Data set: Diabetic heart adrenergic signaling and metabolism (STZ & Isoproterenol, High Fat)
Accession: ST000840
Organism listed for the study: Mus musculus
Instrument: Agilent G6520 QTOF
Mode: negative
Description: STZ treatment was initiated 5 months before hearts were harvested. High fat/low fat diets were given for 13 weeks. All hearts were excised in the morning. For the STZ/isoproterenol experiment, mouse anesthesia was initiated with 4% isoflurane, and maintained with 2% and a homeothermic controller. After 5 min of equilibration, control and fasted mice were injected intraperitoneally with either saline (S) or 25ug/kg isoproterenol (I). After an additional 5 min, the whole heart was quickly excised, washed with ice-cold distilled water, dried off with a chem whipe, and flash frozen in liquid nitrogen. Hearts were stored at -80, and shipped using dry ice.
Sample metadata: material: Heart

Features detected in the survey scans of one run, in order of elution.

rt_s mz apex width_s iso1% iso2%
334 325.029 1.2e3 67 - -
336 291.088 9.3e2 11 - -
337 248.973 1.2e3 40 - -
337 122.968 1.2e3 120 - -
337 233.045 9.3e2 12 - -
337 430.979 5.7e2 17 - -
338 422.231 9.7e2 24 - -
338 259.923 9.7e2 5 - -
338 180.993 5.8e2 16 - -
339 193.054 8.7e2 12 - -
339 210.929 6.0e2 6 - -
340 111.001 6.2e2 39 - -
340 269.247 6.1e2 6 - -
340 330.978 5.7e2 11 - -
341 177.041 1.0e3 33 - -
344 233.000 1.2e3 48 - -
344 332.270 6.9e2 27 - -
344 176.982 6.7e2 18 - -
345 843.602 5.8e2 8 - -
346 407.157 6.4e2 15 - -
346 877.950 5.8e2 31 - -
346 828.647 5.7e2 76 - -
346 132.870 5.6e2 8 - -
347 275.107 8.9e2 21 - -
348 444.132 5.8e2 11 - -
348 749.601 5.6e2 11 - -
349 336.900 6.3e2 7 - -
349 174.061 5.6e2 7 - -
350 195.812 1.1e3 42 - -
350 613.901 6.7e2 65 - -
351 199.807 6.3e2 9 - -
352 389.310 7.2e2 14 - -
352 134.973 6.7e2 17 - -
352 274.052 5.7e2 12 - -
353 938.992 9.3e2 224 - -
353 284.266 7.3e2 6 - -
353 794.949 5.8e2 42 - -
354 711.940 1.2e3 173 - -
356 325.029 1.0e3 10 - -
356 289.126 7.5e2 18 - -
